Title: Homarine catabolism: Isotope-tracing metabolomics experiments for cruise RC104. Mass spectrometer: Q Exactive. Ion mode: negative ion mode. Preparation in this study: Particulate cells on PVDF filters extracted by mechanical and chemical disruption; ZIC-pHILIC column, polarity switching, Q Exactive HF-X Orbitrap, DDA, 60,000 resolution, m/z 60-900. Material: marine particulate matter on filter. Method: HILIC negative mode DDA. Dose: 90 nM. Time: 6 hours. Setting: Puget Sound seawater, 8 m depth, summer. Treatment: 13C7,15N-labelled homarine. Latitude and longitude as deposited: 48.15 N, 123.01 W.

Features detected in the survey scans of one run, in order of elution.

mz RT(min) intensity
61.1149 6.08 8.3e4
211.2792 6.08 4.6e4
180.8390 6.08 2.9e4
143.0627 6.08 2.2e4
130.0398 6.10 4.4e4
147.0664 6.10 3.5e4
144.0556 6.10 2.1e4
146.0349 6.10 1.7e4
84.0271 6.10 1.3e4
110.0428 6.10 1.2e4
136.0392 6.13 7.7e4
65.0132 6.13 6.9e4
111.0550 6.13 5.5e4
172.0064 6.13 5.4e4
158.9107 6.13 4.3e4
133.0507 6.13 3.7e4
138.0661 6.13 3.7e4
122.0347 6.13 3.5e4
108.0554 6.13 3.3e4
65.9972 6.13 2.7e4
66.0084 6.13 2.6e4
94.0285 6.13 1.7e4
112.9843 6.13 1.6e4
211.0663 6.13 1.4e4
212.0170 6.15 3.7e4
61.0164 6.15 2.3e4
121.0282 6.15 2.1e4
82.0478 6.15 2.0e4
143.0564 6.17 4.3e4
180.8390 6.17 3.4e4
61.9839 6.17 2.3e4
71.0125 6.17 1.8e4
202.0509 6.17 1.6e4
61.9980 6.19 2.5e4
61.1149 6.21 8.6e4
154.0863 6.21 4.5e4
99.0664 6.21 1.4e4
61.0164 6.23 2.2e4
133.0507 6.23 2.1e4
224.0455 6.23 1.5e4
149.0597 6.23 1.3e4
188.0920 6.23 1.2e4
111.0187 6.26 3.4e4
99.0186 6.28 5.0e4
76.9867 6.28 2.6e4
127.0501 6.28 1.4e4
61.0036 6.28 1.4e4
61.0141 6.30 1.8e4
306.0576 6.30 1.5e4
167.8765 6.33 2.3e4
101.9795 6.35 3.5e4
61.0365 6.35 2.0e4
265.1573 6.35 1.2e4
93.0332 6.39 8.2e4
74.0234 6.39 1.6e4
95.9837 6.39 1.2e4
133.0507 6.41 4.6e4
147.0665 6.41 4.3e4
110.0428 6.41 1.5e4
135.0664 6.41 1.5e4
140.0454 6.41 1.4e4
103.0136 6.41 1.4e4
212.0269 6.41 1.4e4
98.9325 6.41 1.2e4
205.8604 6.44 1.9e4
152.0342 6.44 1.2e4
212.0545 6.46 1.1e5
207.9442 6.46 1.6e4
212.0178 6.50 3.7e4
61.0016 6.50 1.8e4
61.0270 6.50 1.3e4
203.8614 6.52 2.4e4
134.9721 6.52 2.0e4
222.7910 6.52 1.5e4
212.0938 6.55 1.1e5
94.9852 6.55 1.6e4
238.1273 6.57 2.1e4
165.0741 6.57 1.7e4
120.0191 6.57 1.2e4
61.1150 6.59 9.4e4
61.0167 6.59 5.5e4
211.9116 6.59 2.4e4
212.2363 6.59 1.5e4
123.0187 6.61 1.7e4
149.9104 6.63 3.1e4
224.7896 6.63 2.8e4
171.1381 6.63 2.3e4
85.0281 6.65 7.7e4
240.9371 6.65 2.0e4
215.0820 6.65 1.7e4
179.9575 6.68 3.6e4
147.0664 6.68 2.6e4
96.9753 6.70 4.5e4
130.0398 6.71 9.8e4
131.0351 6.71 7.2e4
118.0398 6.71 6.8e4
133.0508 6.71 5.2e4
159.0666 6.71 5.1e4
157.0509 6.71 5.1e4
211.2790 6.71 4.8e4
212.8741 6.71 4.8e4
163.0616 6.71 4.5e4
175.0616 6.71 3.3e4
79.9560 6.71 2.5e4
172.0619 6.71 2.4e4
61.0256 6.71 1.7e4
133.0589 6.71 1.7e4
178.8421 6.74 1.0e5
93.0332 6.74 8.9e4
151.9100 6.74 2.7e4
172.1209 6.74 2.3e4
98.9325 6.74 1.4e4
61.0255 6.74 1.4e4
160.9104 6.76 3.7e4
170.9959 6.76 1.3e4
141.0002 6.79 7.5e4
61.0360 6.79 4.3e4
76.9867 6.79 2.0e4
150.0298 6.79 1.6e4
169.8759 6.79 1.4e4
166.0612 6.79 1.3e4
92.0240 6.81 1.1e5
120.0554 6.81 9.7e4
123.0551 6.81 8.6e4
134.0347 6.81 7.7e4
163.0616 6.81 7.3e4
122.0347 6.81 7.1e4
133.0507 6.81 6.4e4
171.0667 6.81 5.4e4
138.0661 6.81 4.5e4
147.0665 6.81 4.4e4
108.0554 6.81 3.7e4
177.0772 6.81 3.6e4
137.0345 6.81 3.0e4
173.0824 6.81 2.9e4
149.0458 6.81 2.7e4
121.0395 6.81 2.5e4
146.0712 6.81 2.5e4
198.0779 6.81 2.4e4
202.0726 6.81 2.3e4
187.0614 6.81 2.1e4
165.0772 6.81 2.0e4
222.7903 6.81 1.8e4
203.0928 6.81 1.8e4
156.0556 6.81 1.7e4
164.0455 6.81 1.6e4
135.0552 6.81 1.6e4
94.0036 6.81 1.5e4
160.0506 6.81 1.5e4
127.0501 6.81 1.5e4
140.0454 6.81 1.5e4
61.0027 6.81 1.5e4
138.0297 6.81 1.4e4
190.0725 6.81 1.4e4
146.0349 6.81 1.4e4
161.0456 6.81 1.4e4
139.0501 6.81 1.3e4
90.0084 6.83 1.7e4
211.0665 6.83 1.3e4
133.0395 6.85 1.7e4
117.0544 6.85 1.5e4
244.9053 6.85 1.5e4
61.0167 6.87 4.4e4
61.0028 6.87 1.6e4
139.9165 6.87 1.5e4
211.7863 6.87 1.3e4
157.0147 6.91 7.8e4
133.0507 6.91 5.5e4
108.0190 6.91 3.5e4
206.0460 6.91 2.6e4
212.2363 6.91 2.0e4
150.0662 6.94 5.8e4
110.0347 6.94 5.4e4
61.0166 6.94 5.3e4
125.0344 6.94 2.9e4
212.0937 6.96 9.4e4
145.0508 6.96 9.4e4
65.0132 6.96 8.5e4
93.0081 6.96 2.9e4
205.8613 6.96 1.9e4
84.0190 6.96 1.5e4
272.0183 6.96 1.5e4
178.8395 6.98 6.7e4
228.9314 6.98 3.5e4
135.0300 6.98 3.0e4
61.0041 6.98 1.6e4
250.0363 6.98 1.3e4
61.1150 7.00 9.3e4
90.0264 7.00 8.2e4
180.8391 7.00 7.2e4
211.2790 7.00 4.7e4
169.8762 7.00 2.2e4
94.9917 7.00 2.0e4
74.0234 7.00 1.7e4
176.8424 7.03 1.1e5
140.9852 7.03 6.1e4
220.7922 7.04 2.8e4
96.9836 7.04 2.4e4
121.0282 7.04 2.3e4
281.2482 7.04 1.9e4
224.7896 7.06 2.3e4
235.9531 7.06 1.8e4
61.0008 7.08 8.0e4
188.9385 7.08 5.7e4
97.0394 7.08 5.3e4
212.1325 7.08 3.4e4
294.9032 7.08 1.5e4
101.0343 7.10 1.3e4
125.0232 7.10 1.2e4
61.0167 7.13 3.7e4
204.9125 7.13 2.9e4
112.9980 7.13 1.3e4
110.0428 7.13 1.2e4
122.9663 7.15 6.6e4
130.0398 7.15 5.5e4
157.0510 7.15 4.6e4
61.0361 7.15 3.6e4
212.3617 7.15 1.3e4
145.0508 7.17 8.7e4
172.0619 7.17 2.1e4
133.0395 7.17 1.8e4
198.0778 7.17 1.3e4
162.9590 7.20 5.4e4
104.9267 7.20 2.4e4
143.0702 7.20 1.4e4
61.0196 7.20 1.4e4
107.0367 7.20 1.3e4
82.0479 7.22 1.5e4
96.9761 7.24 6.8e4
152.0012 7.24 2.2e4
61.0007 7.28 1.1e5
88.0390 7.28 6.3e4
61.0259 7.28 1.8e4
222.9106 7.28 1.6e4
211.2792 7.30 4.6e4
125.8988 7.30 2.2e4
157.0102 7.30 1.2e4
121.0507 7.32 9.7e4
106.9424 7.32 8.5e4
103.9189 7.32 6.1e4
136.8619 7.32 2.3e4
194.9389 7.32 1.7e4
222.7922 7.32 1.6e4
135.0552 7.32 1.4e4
94.0398 7.32 1.4e4
112.0391 7.32 1.2e4
80.9638 7.34 4.6e4
96.9343 7.34 2.7e4
160.9484 7.34 1.9e4
215.0820 7.34 1.4e4
312.9012 7.34 1.3e4
139.9165 7.34 1.2e4
122.9745 7.37 1.9e4
272.0183 7.37 1.4e4
158.9553 7.37 1.3e4
91.0288 7.39 1.0e5
118.9408 7.39 2.0e4
90.0084 7.39 1.6e4
199.0095 7.39 1.6e4
138.0185 7.41 2.7e4
125.8991 7.41 2.4e4
225.9427 7.41 1.4e4
116.8982 7.41 1.2e4
166.9564 7.43 3.6e4
61.1153 7.43 3.1e4
136.8620 7.43 2.1e4
94.9916 7.43 1.8e4
246.9294 7.45 3.5e4
101.0231 7.45 2.1e4
205.8612 7.45 1.5e4
207.9442 7.45 1.4e4
212.0180 7.50 3.6e4
133.0508 7.52 5.1e4
66.0084 7.52 2.3e4
121.0282 7.52 2.3e4
165.0772 7.52 1.3e4
68.0129 7.54 5.2e4
159.0666 7.54 4.0e4
131.0351 7.54 3.9e4
122.0348 7.54 3.4e4
61.1149 7.56 9.2e4
61.0365 7.56 1.6e4
61.0361 7.59 4.0e4
182.9547 7.59 1.8e4
262.9035 7.59 1.6e4
222.9141 7.61 1.8e4
117.0908 7.61 1.5e4
169.8761 7.61 1.3e4
61.0017 7.62 1.7e4
61.0028 7.62 1.4e4
146.0236 7.69 2.7e4
157.0104 7.69 1.4e4
268.0708 7.69 1.3e4
61.1149 7.72 9.9e4
141.0002 7.72 7.7e4
211.2786 7.72 5.1e4
161.0444 7.72 2.1e4
212.1223 7.72 1.6e4
133.0507 7.73 4.1e4
105.9881 7.73 3.7e4
78.9176 7.73 3.0e4
174.9735 7.73 1.4e4
61.0204 7.73 1.4e4
211.0664 7.73 1.4e4
187.0617 7.76 1.8e4
98.9325 7.76 1.2e4
61.0167 7.78 4.0e4
184.0065 7.78 1.5e4
76.9900 7.80 5.1e4
130.0398 7.80 2.8e4
115.0056 7.80 1.5e4
61.1150 7.82 7.5e4
107.9328 7.82 2.0e4
82.0478 7.82 1.4e4
105.9346 7.84 4.1e4
136.8619 7.84 2.4e4
141.0182 7.84 1.8e4
61.0007 7.86 1.0e5
116.8985 7.86 1.6e4
248.9728 7.86 1.6e4
178.0711 7.88 1.1e5
116.0704 7.88 9.5e4
88.0391 7.88 6.3e4
61.0168 7.88 5.4e4
159.0666 7.88 5.1e4
129.0178 7.88 2.6e4
116.0241 7.88 2.3e4
190.0725 7.88 1.9e4
191.0930 7.88 1.5e4
258.0442 7.91 1.9e4
157.0105 7.91 1.3e4
133.0508 7.93 1.1e5
136.0504 7.93 1.0e5
122.0347 7.93 9.8e4
131.0351 7.93 9.2e4
63.9912 7.93 6.7e4
108.0190 7.93 6.0e4
80.0104 7.93 5.6e4
167.0567 7.93 5.2e4
66.0084 7.93 4.4e4
90.9322 7.93 3.6e4
135.0664 7.93 3.6e4
160.0619 7.93 3.4e4
118.0034 7.93 3.2e4
159.8858 7.93 2.9e4
96.0078 7.93 2.7e4
152.0455 7.93 2.6e4
160.0506 7.93 2.6e4
164.0455 7.93 2.4e4
188.0919 7.93 2.4e4
154.9463 7.93 2.4e4
119.0238 7.93 2.4e4
187.0616 7.93 2.2e4
173.0460 7.93 2.1e4
161.0454 7.93 2.1e4
166.0611 7.93 2.0e4
151.0614 7.93 1.9e4
99.9245 7.93 1.7e4
112.0391 7.93 1.6e4
138.0297 7.93 1.6e4
216.0883 7.93 1.6e4
94.0034 7.93 1.5e4
92.9277 7.93 1.3e4
164.0343 7.95 2.3e4
158.9553 7.95 1.8e4
150.0161 7.98 4.2e4
209.9681 7.98 1.8e4
103.0388 7.98 1.4e4
122.9745 7.98 1.3e4
106.9795 7.98 1.3e4
110.0234 7.98 1.3e4
355.1870 7.98 1.3e4
96.9761 8.00 8.7e4
129.0181 8.00 2.2e4
123.0187 8.00 2.0e4
164.9703 8.00 1.8e4
127.0501 8.00 1.8e4
146.9722 8.00 1.7e4
205.8611 8.00 1.2e4
85.0282 8.02 5.0e4
211.7862 8.02 1.3e4
61.1150 8.04 1.1e5
211.2786 8.04 6.1e4
144.0556 8.04 3.0e4
149.0458 8.04 2.8e4
61.0364 8.04 1.7e4
225.0886 8.04 1.6e4
174.0775 8.04 1.5e4
162.0775 8.04 1.5e4
126.9944 8.04 1.5e4
105.0445 8.06 1.0e5
120.0555 8.06 9.9e4
148.0505 8.06 9.9e4
130.0398 8.06 8.6e4
118.0398 8.06 7.9e4
150.0662 8.06 7.0e4
171.0667 8.06 7.0e4
157.0510 8.06 6.9e4
163.0615 8.06 6.0e4
147.0665 8.06 5.6e4
